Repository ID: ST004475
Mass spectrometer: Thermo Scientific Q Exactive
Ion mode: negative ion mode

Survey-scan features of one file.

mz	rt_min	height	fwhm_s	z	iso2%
184.098	5.67	3.8e4	6	-	-
417.250	5.67	3.4e4	5	-	-
149.055	5.67	3.4e4	7	-	-
173.118	5.67	3.3e4	6	-	-
262.960	5.67	3.2e4	3	-	-
459.327	5.68	3.2e5	7	1	-
74.024	5.68	2.7e5	3	-	-
363.203	5.68	2.3e5	4	1	-
150.002	5.68	1.7e5	9	-	-
99.045	5.68	1.7e5	6	-	-
419.229	5.68	1.4e5	9	-	-
421.245	5.68	1.3e5	4	-	-
224.165	5.68	1.3e5	9	-	-
433.244	5.68	9.7e4	5	-	-
391.198	5.68	9.4e4	5	-	-
215.051	5.68	9.2e4	7	-	-
241.108	5.68	8.9e4	5	-	-
293.176	5.68	8.8e4	9	-	-
477.271	5.68	8.3e4	5	-	-
495.281	5.68	7.6e4	5	-	-
357.192	5.68	7.1e4	6	-	-
321.156	5.68	7.0e4	3	-	-
449.239	5.68	6.8e4	3	-	-
335.171	5.68	6.6e4	5	-	-
97.028	5.68	6.6e4	20	-	-
315.145	5.68	6.1e4	3	-	-
347.171	5.68	6.1e4	5	-	-
475.255	5.68	6.0e4	4	-	-
377.218	5.68	6.0e4	4	-	-
275.150	5.68	6.0e4	5	-	-
177.092	5.68	5.9e4	5	-	-
415.234	5.68	5.6e4	4	-	-
217.107	5.68	5.5e4	4	-	-
373.187	5.68	5.4e4	3	-	-
151.051	5.68	5.3e4	7	-	-
261.134	5.68	5.3e4	4	-	-
151.077	5.68	5.2e4	2	-	-
379.234	5.68	5.1e4	3	-	-
403.264	5.68	5.0e4	5	-	-
453.235	5.68	4.9e4	2	-	-
520.351	5.68	4.7e4	4	-	-
509.959	5.68	4.6e4	3	-	-
493.266	5.68	4.5e4	5	-	-
511.276	5.68	4.3e4	3	-	-
359.171	5.68	4.3e4	3	-	-
445.244	5.68	4.2e4	5	-	-
201.113	5.68	4.2e4	5	-	-
403.197	5.68	4.1e4	5	-	-
264.094	5.68	4.1e4	5	-	-
463.255	5.68	4.0e4	5	-	-
389.218	5.68	4.0e4	3	-	-
225.113	5.68	3.9e4	6	-	-
303.182	5.68	3.9e4	4	-	-
345.156	5.68	3.9e4	2	-	-
245.139	5.68	3.8e4	3	-	-
257.139	5.68	3.6e4	5	-	-
349.187	5.68	3.6e4	4	-	-
285.182	5.68	3.6e4	5	-	-
396.008	5.68	3.5e4	3	-	-
102.020	5.68	3.5e4	7	-	-
361.223	5.68	3.5e4	4	-	-
271.119	5.68	3.4e4	7	-	-
297.243	5.68	3.4e4	10	-	-
122.037	5.68	3.2e4	2	-	-
385.223	5.68	3.1e4	5	-	-
159.965	5.69	3.1e5	12	-	-
97.066	5.69	1.9e5	5	-	-
168.067	5.69	1.8e5	5	-	-
437.239	5.69	1.4e5	5	-	-
105.955	5.69	1.4e5	7	-	-
375.203	5.69	1.1e5	6	-	-
111.045	5.69	1.0e5	6	-	-
118.041	5.69	9.3e4	9	-	-
150.056	5.69	9.1e4	9	-	-
243.124	5.69	6.9e4	7	-	-
299.150	5.69	6.5e4	5	-	-
87.045	5.69	6.2e4	7	-	-
185.076	5.69	6.1e4	5	-	-
273.135	5.69	6.1e4	4	-	-
139.076	5.69	5.9e4	5	-	-
195.103	5.69	5.4e4	3	-	-
161.082	5.69	5.2e4	6	-	-
167.071	5.69	5.2e4	8	-	-
182.955	5.69	4.8e4	8	-	-
109.030	5.69	4.8e4	6	-	-
359.208	5.69	4.7e4	6	-	-
136.052	5.69	4.5e4	3	-	-
201.077	5.69	4.3e4	7	-	-
159.102	5.69	4.2e4	6	-	-
167.066	5.69	4.1e4	6	-	-
121.066	5.69	3.9e4	3	-	-
553.323	5.69	3.9e4	5	-	-
535.292	5.69	3.8e4	2	-	-
152.047	5.69	3.8e4	9	-	-
137.072	5.69	3.7e4	6	-	-
327.181	5.69	3.5e4	5	-	-
235.121	5.69	3.5e4	4	-	-
149.061	5.69	3.2e4	6	-	-
103.957	5.70	3.5e5	7	-	-
108.013	5.70	3.2e5	4	-	-
88.040	5.70	2.1e5	9	-	-
275.065	5.70	2.0e5	4	-	-
259.119	5.70	1.4e5	6	-	-
159.066	5.70	8.8e4	10	-	-
95.050	5.70	8.7e4	5	-	-
92.034	5.70	8.7e4	9	-	-
124.052	5.70	8.3e4	10	-	-
177.077	5.70	7.8e4	6	-	-
93.035	5.70	7.5e4	7	-	-
297.153	5.70	7.1e4	10	-	-
183.066	5.70	7.0e4	10	-	-
321.192	5.70	6.6e4	5	-	-
91.050	5.70	6.4e4	9	-	-
101.061	5.70	6.3e4	7	-	-
118.010	5.70	6.2e4	3	-	-
187.097	5.70	5.7e4	8	-	-
461.276	5.70	5.7e4	5	-	-
90.019	5.70	5.5e4	7	-	-
100.004	5.70	5.3e4	9	-	-
124.007	5.70	5.1e4	7	-	-
535.312	5.70	5.1e4	4	-	-
203.092	5.70	5.0e4	6	-	-
108.046	5.70	4.9e4	7	-	-
345.192	5.70	4.7e4	5	-	-
87.020	5.70	4.7e4	7	-	-
235.974	5.70	4.7e4	9	-	-
235.182	5.70	4.6e4	6	-	-
124.040	5.70	4.5e4	6	-	-
201.124	5.70	4.3e4	3	-	-
148.950	5.70	4.3e4	9	-	-
435.260	5.70	4.3e4	5	-	-
185.093	5.70	4.1e4	5	-	-
459.260	5.70	4.0e4	3	-	-
245.103	5.70	3.9e4	7	-	-
195.077	5.70	3.8e4	6	-	-
123.045	5.70	3.5e4	7	-	-
173.045	5.70	3.4e4	4	-	-
125.036	5.70	3.2e4	4	-	-
138.020	5.71	2.0e5	7	1	-
123.056	5.71	1.2e5	8	-	-
137.025	5.71	1.0e5	9	-	-
148.907	5.71	9.6e4	2	-	-
114.020	5.71	6.1e4	9	-	-
122.061	5.71	5.2e4	6	-	-
253.086	5.71	4.5e4	10	-	-
94.030	5.71	4.4e4	9	-	-
125.061	5.71	4.1e4	8	-	-
164.035	5.71	3.8e4	8	-	-
223.028	5.71	3.5e4	6	-	-
139.051	5.71	3.5e4	5	-	-
79.957	5.71	3.1e4	5	-	-
156.005	5.71	3.1e4	5	-	-
114.936	5.72	2.9e5	6	-	-
186.104	5.72	1.5e5	9	-	-
126.056	5.72	1.4e5	7	-	-
82.041	5.72	8.6e4	7	-	-
220.996	5.72	6.7e4	10	-	-
135.971	5.72	5.8e4	4	-	-
154.947	5.72	3.8e4	5	-	-
116.935	5.73	1.6e5	6	-	-
109.041	5.73	1.1e5	7	-	-
95.025	5.73	9.4e4	7	-	-
251.097	5.73	7.8e4	3	-	-
179.919	5.73	6.7e4	5	-	-
243.010	5.73	4.8e4	7	-	-
143.035	5.73	3.2e4	7	-	-
127.897	5.74	3.3e5	3	-	-
146.908	5.74	3.0e5	3	-	-
171.958	5.74	2.6e5	3	-	-
162.940	5.74	2.3e5	2	-	-
174.992	5.74	1.5e5	9	-	-
195.051	5.74	9.1e4	4	-	-
156.912	5.74	8.8e4	4	-	-
172.958	5.74	8.7e4	5	-	-
165.039	5.74	6.5e4	5	-	-
245.043	5.74	6.2e4	6	-	-
215.837	5.74	5.6e4	2	-	-
278.929	5.74	5.3e4	4	-	-
166.014	5.74	4.2e4	6	-	-
181.135	5.74	3.7e4	6	-	-
158.082	5.74	3.3e4	6	-	-
94.981	5.75	2.8e5	8	-	-
104.021	5.75	2.0e5	3	-	-
158.939	5.75	1.9e5	5	-	-
145.050	5.75	1.5e5	7	-	-
169.087	5.75	1.3e5	196	-	-
119.976	5.75	1.2e5	5	-	-
314.946	5.75	9.1e4	7	-	-
116.929	5.75	8.8e4	4	-	-
116.035	5.75	8.5e4	10	-	-
96.960	5.75	7.6e4	7	-	-
157.050	5.75	6.2e4	4	-	-
102.056	5.75	6.0e4	7	-	-
146.025	5.75	3.9e4	7	-	-
418.974	5.76	3.8e5	2	-	-
113.061	5.76	3.3e5	2	-	-
379.197	5.76	2.1e5	2	-	-
363.202	5.76	2.0e5	2	-	-
265.075	5.76	1.9e5	2	-	-
240.992	5.76	1.6e5	2	-	-
305.160	5.76	1.5e5	2	-	-
325.184	5.76	1.4e5	3	-	-
157.123	5.76	1.4e5	10	-	-
72.009	5.76	1.4e5	5	-	-
311.169	5.76	1.4e5	9	-	-
120.017	5.76	1.3e5	3	-	-
333.155	5.76	1.1e5	2	-	-
275.150	5.76	8.9e4	2	-	-
405.213	5.76	8.0e4	3	-	-
156.001	5.76	7.4e4	7	-	-
121.014	5.76	5.8e4	2	-	-
110.025	5.76	5.7e4	7	-	-
136.991	5.76	5.6e4	9	-	-
140.072	5.76	3.2e4	4	-	-
360.990	5.77	3.4e5	3	-	-
283.029	5.77	2.5e5	3	-	-
346.260	5.77	9.1e4	3	-	-
212.091	5.77	7.5e4	3	-	-
528.066	5.77	3.3e5	3	-	-
381.009	5.77	2.7e5	3	-	-
142.074	5.77	2.3e5	3	-	-
307.998	5.77	2.0e5	3	-	-
895.018	5.77	1.9e5	2	-	-
211.059	5.77	1.3e5	3	-	-
764.027	5.77	1.2e5	3	-	-
264.016	5.77	1.2e5	2	-	-
887.031	5.77	1.2e5	4	-	-
545.015	5.78	2.2e5	3	-	-
157.012	5.78	1.5e5	2	-	-
140.749	5.78	1.1e5	12	-	-
346.019	5.79	2.6e5	6	-	-
822.005	5.79	2.5e5	4	-	-
428.022	5.79	1.8e5	4	-	-
203.032	5.80	2.7e5	4	-	-
469.349	5.80	2.0e5	3	-	-
305.855	5.80	2.0e5	3	-	-
904.008	5.80	1.7e5	4	-	-
305.076	5.80	1.3e5	5	-	-
282.975	5.80	9.6e4	5	-	-
850.525	5.81	3.5e5	4	-	-
365.032	5.81	2.2e5	2	-	-
526.987	5.81	2.2e5	6	-	-
632.529	5.81	2.2e5	3	-	-
691.187	5.81	2.0e5	13	-	-
714.431	5.81	1.7e5	4	-	-
171.027	5.81	1.7e5	3	-	-
305.101	5.81	8.9e4	4	-	-
113.993	5.81	5.4e4	3	-	-
674.538	5.82	3.5e5	4	2	-
82.003	5.82	2.4e5	5	-	-
846.031	5.82	1.8e5	5	-	-
783.025	5.82	9.5e4	2	-	-
769.023	5.82	8.6e4	5	-	-
444.985	5.83	2.5e5	4	-	-
198.975	5.83	2.4e5	3	-	-
140.009	5.83	2.0e5	6	-	-
921.549	5.83	1.8e5	6	-	-
701.023	5.83	1.8e5	4	-	-
633.545	5.84	2.6e5	7	-	-
645.517	5.84	2.4e5	5	-	-
619.020	5.84	2.4e5	4	-	-
715.650	5.84	2.2e5	4	-	-
209.999	5.84	2.0e5	7	-	-
85.595	5.85	7.9e4	11	-	-
144.024	5.86	3.4e5	22	-	-
364.979	5.86	2.3e5	7	-	-
932.526	5.86	2.2e5	2	-	-
632.521	5.86	2.0e5	5	-	-
374.013	5.86	1.6e5	6	-	-
80.925	5.87	5.1e4	4	-	-
292.003	5.88	8.7e4	4	-	-
472.037	5.89	3.7e5	11	-	-
686.519	5.89	2.2e5	7	2	-
897.498	5.90	3.1e5	15	-	-
493.994	5.90	1.5e5	6	-	-
850.524	5.91	2.5e5	6	-	-
768.522	5.91	2.4e5	8	-	-
82.003	5.91	2.1e5	4	-	-
197.043	5.91	1.7e5	11	-	-
774.075	5.91	8.9e4	7	-	-
727.519	5.92	3.0e5	7	-	-
140.856	5.92	2.7e5	3	-	-
124.002	5.93	2.6e5	14	-	-
82.003	5.93	2.6e5	7	-	-
141.178	5.93	2.1e5	6	-	-
785.014	5.93	7.6e4	7	-	-
604.014	5.94	2.3e5	4	-	-
115.076	5.94	6.8e4	3	-	-
740.002	5.95	2.2e5	6	-	-
575.996	5.95	1.8e5	7	-	-
657.498	5.95	1.5e5	3	-	-
82.003	5.96	3.3e5	4	-	-
692.072	5.96	2.1e5	6	-	-
365.063	5.96	1.8e5	7	-	-
698.499	5.96	1.7e5	4	-	-
627.018	5.96	1.5e5	8	-	-
635.014	5.96	6.6e4	7	-	-
141.233	5.96	5.8e4	10	-	-
264.016	5.97	1.4e5	4	-	-
709.021	5.97	5.8e4	5	-	-
892.026	5.98	7.3e4	6	-	-
591.024	5.99	2.9e5	6	-	-
610.069	5.99	2.7e5	13	-	-
739.501	5.99	1.9e5	2	-	-
119.054	5.99	1.5e5	4	-	-
171.027	5.99	1.4e5	3	-	-
533.991	5.99	1.1e5	7	-	-
125.993	5.99	5.4e4	3	-	-
74.024	6.00	3.0e5	5	-	-
463.012	6.00	3.0e5	12	-	-
283.028	6.00	2.7e5	17	-	-
468.707	6.00	2.5e5	6	-	-
137.991	6.00	1.5e5	27	-	-
550.620	6.00	1.3e5	2	-	-
141.285	6.00	1.2e5	5	-	-
113.993	6.00	1.1e5	7	-	-
140.749	6.00	9.1e4	4	-	-
374.006	6.00	5.5e4	9	-	-
615.994	6.01	3.0e5	6	-	-
553.011	6.01	2.4e5	8	-	-
545.015	6.01	2.0e5	7	-	-
932.526	6.01	1.5e5	2	-	-
697.998	6.02	2.6e5	4	-	-
903.504	6.02	4.4e4	6	-	-
143.071	6.03	1.8e5	7	-	-
346.260	6.03	1.1e5	12	-	-
616.496	6.03	9.4e4	4	-	-
130.060	6.04	2.0e5	5	-	-
199.009	6.04	9.4e4	3	-	-
411.991	6.04	9.2e4	10	-	-
120.977	6.04	8.6e4	4	-	-
143.076	6.04	8.5e4	8	-	-
381.009	6.05	3.7e5	15	-	-
390.294	6.05	1.5e5	20	-	-
122.023	6.05	8.0e4	3	-	-
762.961	6.05	7.6e4	5	-	-
486.006	6.05	3.6e4	5	-	-
417.322	6.06	2.1e5	44	-	-
658.000	6.06	1.5e5	3	-	-
469.351	6.06	1.3e5	6	-	-
97.066	6.06	1.3e5	5	-	-
142.996	6.06	1.1e5	9	-	-
256.236	6.06	8.5e4	4	-	-
183.102	6.06	4.5e4	5	-	-
730.048	6.06	4.3e4	5	-	-
791.982	6.06	4.1e4	3	-	-
238.994	6.06	1.8e5	16	-	-
246.981	6.06	1.8e5	36	-	-
447.035	6.06	1.3e5	5	-	-
519.347	6.06	1.2e5	11	-	-
283.060	6.06	1.1e5	9	-	-
844.962	6.06	9.9e4	7	-	-
97.026	6.06	7.9e4	3	-	-
904.007	6.06	7.8e4	3	-	-
140.749	6.06	7.2e4	7	-	-
926.965	6.07	8.9e4	3	-	-
141.286	6.07	7.7e4	6	-	-
141.235	6.07	6.7e4	8	-	-
328.984	6.08	2.3e5	15	-	-
460.330	6.08	1.2e5	9	-	-
99.047	6.08	8.2e4	36	-	-
220.990	6.08	8.1e4	3	-	-
180.957	6.08	7.4e4	4	-	-
529.069	6.08	3.9e4	3	-	-
201.020	6.08	3.8e4	4	-	-
222.915	6.09	3.4e5	6	-	-
402.037	6.09	3.4e5	6	-	-
472.003	6.09	1.7e5	7	-	-
537.016	6.09	1.5e5	4	-	-
352.213	6.09	1.2e5	8	-	-
648.046	6.09	1.1e5	5	-	-
140.009	6.09	1.0e5	2	-	-
627.975	6.09	8.8e4	6	-	-
668.977	6.09	7.2e4	7	-	-
750.980	6.09	7.2e4	7	-	-
569.318	6.09	3.5e4	6	-	-
141.042	6.10	2.3e5	8	-	-
141.047	6.10	9.5e4	4	-	-
215.051	6.10	7.1e4	13	-	-
709.978	6.10	6.9e4	5	-	-
140.976	6.10	5.6e4	6	-	-
130.061	6.11	2.6e5	59	-	-
566.043	6.11	1.4e5	6	-	-
113.025	6.11	1.3e5	27	-	-
377.218	6.11	9.5e4	6	-	-
140.982	6.11	8.6e4	4	-	-
141.055	6.11	7.6e4	5	-	-
435.260	6.11	6.9e4	5	-	-
221.155	6.11	5.2e4	5	-	-
320.034	6.12	3.6e5	7	-	-
307.997	6.12	2.6e5	11	-	-
265.075	6.12	2.5e5	8	-	-
484.040	6.12	2.4e5	9	-	-
141.041	6.12	1.8e5	2	-	-
238.031	6.12	1.8e5	7	-	-
99.045	6.12	1.7e5	7	-	-
305.160	6.12	1.7e5	6	-	-
137.061	6.12	1.5e5	6	-	-
361.187	6.12	1.1e5	6	-	-
95.050	6.12	9.9e4	6	-	-
